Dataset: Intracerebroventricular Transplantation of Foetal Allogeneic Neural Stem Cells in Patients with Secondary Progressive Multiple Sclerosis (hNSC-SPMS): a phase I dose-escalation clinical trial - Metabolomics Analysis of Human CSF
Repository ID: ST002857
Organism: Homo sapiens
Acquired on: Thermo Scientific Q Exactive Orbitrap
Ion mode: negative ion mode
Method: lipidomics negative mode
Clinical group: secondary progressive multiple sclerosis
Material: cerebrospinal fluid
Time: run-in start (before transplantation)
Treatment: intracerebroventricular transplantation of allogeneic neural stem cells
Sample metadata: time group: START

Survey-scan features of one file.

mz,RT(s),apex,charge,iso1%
522.0833,82,1.3e4,-,-
187.1079,82,9.9e3,-,-
158.9745,82,1.0e5,-,-
233.1293,82,2.5e4,-,-
131.0602,82,2.1e4,-,-
308.1981,82,1.8e4,-,-
360.0171,82,1.5e4,-,-
177.9676,82,1.3e4,-,-
137.0343,82,6.4e3,-,-
226.9869,83,8.4e4,-,-
157.0347,83,4.3e4,-,-
255.0548,83,3.4e4,-,-
227.1652,83,2.9e4,-,-
231.1344,83,2.0e4,-,-
144.1019,83,1.7e4,-,-
499.0906,83,1.5e4,-,-
259.1191,83,1.5e4,-,-
146.0600,83,1.2e4,-,-
184.1168,83,1.0e4,-,-
141.0524,83,9.9e3,-,-
377.0582,83,5.2e4,-,-
308.1619,83,2.1e4,-,-
168.0018,83,1.4e4,-,-
201.3221,83,1.2e4,-,-
174.9335,83,9.7e3,-,-
141.0909,83,9.2e3,-,-
147.0663,83,6.8e3,-,-
140.0706,84,8.3e4,-,-
187.0091,84,7.2e4,-,-
169.0975,84,6.4e4,-,-
267.1716,84,2.8e4,-,-
279.1720,84,2.5e4,-,-
257.1511,84,2.3e4,-,-
177.0662,84,2.2e4,-,-
245.1404,84,1.7e4,-,-
158.0713,84,1.5e4,-,-
164.0900,84,1.5e4,-,-
143.0814,84,1.3e4,-,-
137.0709,84,1.0e5,-,-
133.0396,84,2.1e4,-,-
229.1097,84,2.0e4,-,-
157.0610,84,1.8e4,-,-
353.0136,84,1.7e4,-,-
202.1078,84,1.7e4,-,-
134.0600,84,1.3e4,-,-
143.0452,84,7.8e4,-,-
255.1350,84,3.6e4,-,-
265.1559,84,2.4e4,-,-
280.1667,84,2.3e4,-,-
267.1356,84,1.8e4,-,-
173.0923,84,1.1e4,-,-
242.1758,85,4.4e4,-,-
158.0813,85,2.7e4,-,-
594.1234,85,2.3e4,-,-
218.9988,85,1.4e4,-,-
200.0925,85,1.3e4,-,-
448.0646,85,1.2e4,-,-
351.0343,85,1.7e4,-,-
253.2171,86,2.3e4,-,-
174.9538,86,1.3e4,-,-
160.0872,86,8.0e3,-,-
209.0304,87,9.1e4,-,-
137.0708,87,8.8e4,-,-
459.2029,87,3.7e4,-,-
416.0198,87,3.1e4,-,-
377.9854,87,2.4e4,-,-
215.0094,87,2.1e4,-,-
152.9671,87,1.8e4,-,-
169.0162,87,1.8e4,-,-
381.0713,87,9.3e4,1,28
150.0080,87,9.1e4,-,-
395.2443,87,4.7e4,-,-
431.1235,87,2.9e4,-,-
201.0614,87,2.7e4,-,-
462.1383,87,1.6e4,-,-
151.0052,87,6.5e4,-,-
374.0457,87,3.7e4,-,-
222.3179,87,2.8e4,-,-
190.9853,87,2.3e4,-,-
137.0708,88,1.1e5,-,-
181.0976,88,9.5e4,-,-
150.0663,88,9.4e4,-,-
195.1134,88,7.6e4,-,-
221.0484,88,7.3e4,-,-
355.9987,88,6.4e4,-,-
211.1448,88,5.3e4,-,-
139.0865,88,4.5e4,-,-
198.1130,88,4.1e4,-,-
262.1560,88,3.9e4,-,-
507.1209,88,3.6e4,-,-
227.1398,88,3.0e4,-,-
322.0626,88,2.3e4,-,-
191.1182,88,2.3e4,-,-
135.0440,88,1.7e4,-,-
131.0351,88,1.4e4,-,-
211.1085,88,7.0e4,-,-
165.1024,88,3.3e4,-,-
283.0857,89,9.6e4,-,-
206.9961,89,9.4e4,-,-
261.0419,89,9.3e4,-,-
149.0710,89,8.4e4,-,-
243.0355,89,6.0e4,-,-
242.0385,89,5.8e4,-,-
355.0007,89,4.2e4,-,-
126.0548,89,2.3e4,-,-
335.5702,89,9.5e4,-,-
223.6778,89,8.0e4,-,-
224.6721,89,5.0e4,-,-
220.9955,89,3.4e4,-,-
316.0575,89,2.7e4,-,-
194.1176,89,2.1e4,-,-
422.8492,89,2.0e4,-,-
213.1244,89,1.9e4,-,-
157.1224,90,6.8e4,-,-
323.0472,90,5.3e4,-,-
430.6852,90,3.2e4,-,-
250.1192,90,3.2e4,-,-
192.9806,90,2.9e4,-,-
245.1511,90,2.9e4,-,-
144.0655,90,1.9e4,-,-
286.1665,90,3.8e4,-,-
222.3181,90,3.2e4,-,-
189.1026,90,2.0e4,-,-
192.1022,90,1.4e4,-,-
218.0061,90,9.8e4,-,-
197.0929,90,4.6e4,-,-
172.0971,90,3.5e4,-,-
211.1333,90,2.8e4,-,-
215.0094,90,2.6e4,-,-
166.9927,90,2.5e4,-,-
199.1084,90,2.3e4,-,-
196.1084,90,2.2e4,-,-
137.0709,91,8.8e4,-,-
191.9832,91,6.0e4,-,-
191.0931,91,3.1e4,-,-
265.1556,91,2.7e4,-,-
185.0925,91,2.3e4,-,-
132.0442,91,2.3e4,-,-
132.0555,91,2.4e4,-,-
160.9345,91,1.7e4,-,-
179.0930,91,1.5e4,-,-
139.0502,91,1.2e4,-,-
222.9348,91,8.4e4,-,-
174.1127,91,2.2e4,-,-
193.1086,91,2.0e4,-,-
333.1385,91,1.7e4,-,-
127.0500,91,1.5e4,-,-
173.1176,91,1.4e4,-,-
159.0554,91,1.2e4,-,-
150.0663,92,9.7e4,-,-
477.2493,92,6.1e4,-,-
171.1018,92,4.3e4,-,-
403.0534,92,2.5e4,-,-
183.1021,92,1.4e4,-,-
255.1963,92,3.0e4,-,-
205.1089,92,2.3e4,-,-
392.9656,92,1.6e4,-,-
497.1671,92,1.5e4,-,-
134.0348,92,1.3e4,-,-
429.3009,93,3.0e4,-,-
253.1555,93,2.1e4,-,-
308.1620,93,1.6e4,-,-
177.9674,93,1.5e4,-,-
595.1012,93,1.4e4,-,-
189.0065,93,1.5e4,-,-
219.1248,93,1.3e4,-,-
129.0544,93,1.3e4,-,-
146.0813,93,1.1e4,-,-
158.8921,93,1.1e4,-,-
153.1023,94,8.1e4,1,14
164.0821,94,7.5e4,-,-
191.1183,94,1.6e4,-,-
316.9791,94,1.3e4,-,-
182.1009,94,1.2e4,-,-
272.1506,94,1.2e4,-,-
178.0613,94,1.2e4,-,-
139.0752,94,9.2e3,-,-
159.1016,94,9.1e3,-,-
194.0929,94,2.4e4,-,-
177.0662,94,2.2e4,-,-
281.1511,94,1.9e4,-,-
196.0973,94,1.8e4,-,-
215.0929,94,1.6e4,-,-
212.1403,94,1.4e4,-,-
143.0815,94,1.3e4,-,-
273.1361,94,1.3e4,-,-
168.0769,94,1.3e4,-,-
144.0556,94,1.2e4,-,-
158.0353,94,8.4e3,-,-
223.0816,95,2.4e4,-,-
276.1717,95,1.3e4,-,-
284.0306,95,1.2e4,-,-
134.0599,95,1.2e4,-,-
212.1115,95,1.1e4,-,-
296.1615,95,9.4e3,-,-
138.0661,95,8.9e3,-,-
235.1200,95,1.8e4,-,-
249.1243,95,1.3e4,-,-
252.1352,95,1.3e4,-,-
376.0249,95,1.2e4,-,-
237.1361,95,1.1e4,-,-
432.1233,95,1.0e4,-,-
240.1607,95,1.0e4,-,-
245.1295,95,9.9e3,-,-
195.0772,96,1.4e4,-,-
187.1080,96,7.6e3,-,-
226.0066,97,5.9e4,-,-
227.0040,97,4.2e4,-,-
228.9659,97,1.8e4,-,-
282.1827,97,1.1e4,-,-
299.1500,97,1.1e4,-,-
294.1460,97,1.1e4,-,-
278.1879,97,1.0e4,-,-
320.1979,97,1.0e4,-,-
218.0934,97,9.8e3,-,-
185.0817,97,9.7e3,-,-
184.1337,97,8.7e3,-,-
163.0868,97,6.5e4,-,-
180.1134,97,1.4e4,-,-
303.0030,97,1.3e4,-,-
476.2270,97,1.1e4,-,-
173.0923,97,9.5e3,-,-
254.1510,97,9.5e3,-,-
191.1073,97,9.2e3,-,-
237.1610,97,9.2e3,-,-
198.1242,98,1.6e4,-,-
156.0656,98,1.5e4,-,-
217.0982,98,9.7e3,-,-
214.1085,98,8.3e3,-,-
137.0709,98,9.2e4,1,8
307.1917,98,6.1e4,1,19
192.0771,98,2.1e4,-,-
317.9768,98,1.5e4,-,-
271.1663,98,1.2e4,-,-
204.9034,98,1.1e4,-,-
247.1448,98,1.1e4,-,-
154.1058,98,1.0e4,-,-
224.3773,98,1.0e4,-,-
194.9812,98,1.0e4,-,-
185.1287,98,9.8e3,-,-
197.1176,98,9.8e3,-,-
184.1084,98,9.1e3,-,-
299.1606,98,6.8e3,-,-
239.4449,99,4.6e4,-,-
259.1197,99,2.2e4,-,-
302.0228,99,1.2e4,-,-
299.6202,99,1.0e4,-,-
169.0162,99,1.4e4,-,-
208.9499,99,1.5e4,-,-
145.0760,99,1.4e4,-,-
345.0686,99,1.4e4,-,-
297.1823,99,1.1e4,-,-
129.0545,99,1.1e4,-,-
130.0861,99,7.9e3,-,-
179.0560,100,1.4e4,-,-
240.1355,100,1.0e4,-,-
250.1449,100,7.7e3,-,-
135.0467,100,4.6e4,-,-
375.1816,100,1.2e4,-,-
527.0203,100,9.8e3,-,-
173.0244,101,4.8e4,-,-
367.2130,101,2.0e4,-,-
271.9409,101,1.7e4,-,-
383.0686,101,1.3e4,-,-
417.1926,101,1.2e4,-,-
202.1442,101,1.2e4,-,-
152.9671,101,1.1e4,-,-
226.1080,101,1.0e4,-,-
396.2477,101,9.7e3,-,-
395.0690,101,9.9e4,1,36
316.0572,101,8.2e4,-,-
159.9444,101,7.2e4,-,-
343.0373,101,6.9e4,-,-
301.0409,101,6.9e4,-,-
179.9037,101,5.1e4,-,-
349.0557,101,4.3e4,-,-
430.0173,101,3.2e4,-,-
431.0171,101,2.0e4,-,-
387.0975,101,1.8e4,-,-
269.0133,101,1.6e4,-,-
158.8574,101,1.5e4,-,-
306.1823,101,1.5e4,-,-
136.0504,101,1.3e4,-,-
178.5017,101,1.1e4,-,-
239.1649,101,1.0e4,-,-
376.0419,101,8.7e3,-,-
317.0717,102,8.8e4,-,-
278.1512,102,2.1e4,-,-
351.0521,102,2.1e4,-,-
243.1250,102,1.4e4,-,-
320.1979,102,1.4e4,-,-
429.0194,102,1.4e4,-,-
167.1180,102,1.3e4,-,-
285.0269,102,1.1e4,-,-
282.1466,102,1.0e4,-,-
344.9990,102,9.6e3,-,-
332.0522,102,6.4e4,-,-
317.0545,102,5.5e4,-,-
523.1352,102,4.4e4,-,-
313.6557,102,4.3e4,-,-
333.0491,102,4.0e4,-,-
297.5809,102,3.7e4,-,-
281.0159,102,2.0e4,-,-
301.1446,102,1.8e4,-,-
273.1360,102,1.2e4,-,-
226.0112,102,1.2e4,-,-
182.1178,102,1.1e4,-,-
267.1717,103,2.9e4,-,-
280.1668,103,2.2e4,-,-
279.1639,103,1.5e4,-,-
261.1452,103,1.4e4,-,-
523.0814,103,1.4e4,-,-
231.1248,103,1.4e4,-,-
277.1669,103,1.3e4,-,-
231.1136,103,1.0e4,-,-
233.1545,103,7.0e4,1,19
312.4989,103,3.3e4,-,-
296.5116,103,2.7e4,-,-
221.1543,103,1.7e4,-,-
237.9742,103,1.1e4,-,-
160.0970,103,1.1e4,-,-
301.1671,103,1.0e4,-,-
245.1295,103,9.7e3,-,-
241.0026,103,2.1e4,-,-
353.2003,103,2.0e4,-,-
281.2490,103,1.6e4,-,-
237.1609,103,1.3e4,-,-
179.0930,103,1.2e4,-,-
203.0931,104,1.9e4,-,-
237.0437,104,1.8e4,-,-
247.1703,104,1.3e4,-,-
238.1447,104,1.2e4,-,-
240.1607,104,1.2e4,-,-
139.0502,104,9.5e3,-,-
313.1649,104,1.7e4,-,-
223.1199,105,1.8e4,-,-
179.1181,105,1.1e4,-,-
449.1739,105,1.6e4,-,-
171.0767,105,1.1e4,-,-
189.9789,105,9.1e3,-,-
459.2032,105,4.5e4,1,22
376.9879,105,2.1e4,-,-
393.9629,105,1.4e4,-,-
142.0862,105,1.2e4,-,-
329.0736,105,1.2e4,-,-
283.2283,105,1.2e4,-,-
169.0610,105,1.2e4,-,-
315.0217,106,1.8e4,-,-
214.0982,106,1.2e4,-,-
169.0861,106,1.0e4,-,-
143.0815,106,9.5e3,-,-
525.2496,106,7.1e4,1,39
395.2442,106,5.5e4,1,26
246.1249,106,2.3e4,-,-
263.1402,106,1.5e4,-,-
524.1122,106,1.4e4,-,-
320.1979,106,1.1e4,-,-
270.1545,106,1.0e4,-,-
261.1459,106,8.8e3,-,-
142.0498,106,8.5e3,-,-
524.1360,107,1.3e4,-,-
203.1185,107,1.1e4,-,-
701.3340,107,1.0e4,-,-
313.1768,107,1.0e4,-,-
184.1084,107,1.0e4,-,-
232.1556,107,1.0e4,-,-
224.0321,107,1.1e5,-,-
269.1511,107,7.0e4,-,-
388.1560,107,2.7e4,-,-
178.0866,107,1.3e4,-,-
329.0216,107,9.9e3,-,-
324.1934,107,9.3e3,-,-
187.1333,107,8.1e3,-,-
214.1084,107,7.3e3,-,-
381.0716,108,1.0e5,1,34
416.0197,108,3.5e4,1,31
177.0770,108,3.0e4,-,-
286.0648,108,2.8e4,-,-
168.0188,108,2.7e4,-,-
287.0623,108,2.1e4,-,-
260.1408,108,2.1e4,-,-
210.0297,108,1.5e4,-,-
237.9927,108,1.3e4,-,-
303.0031,108,1.3e4,-,-
179.0559,108,1.1e4,-,-
209.0667,108,5.9e4,-,-
278.1513,108,1.3e4,-,-
194.9811,108,1.2e4,-,-
238.9562,108,1.1e4,-,-
159.0666,108,1.1e4,-,-
249.1243,108,1.0e4,-,-
229.1440,108,1.0e4,-,-
286.2032,108,8.7e3,-,-
152.9671,109,1.4e4,-,-
523.0814,109,1.3e4,-,-
277.1562,109,1.2e4,-,-
463.0766,109,1.2e4,-,-
524.1121,109,1.1e4,-,-
295.1666,109,8.9e3,-,-
719.3441,109,1.3e4,-,-
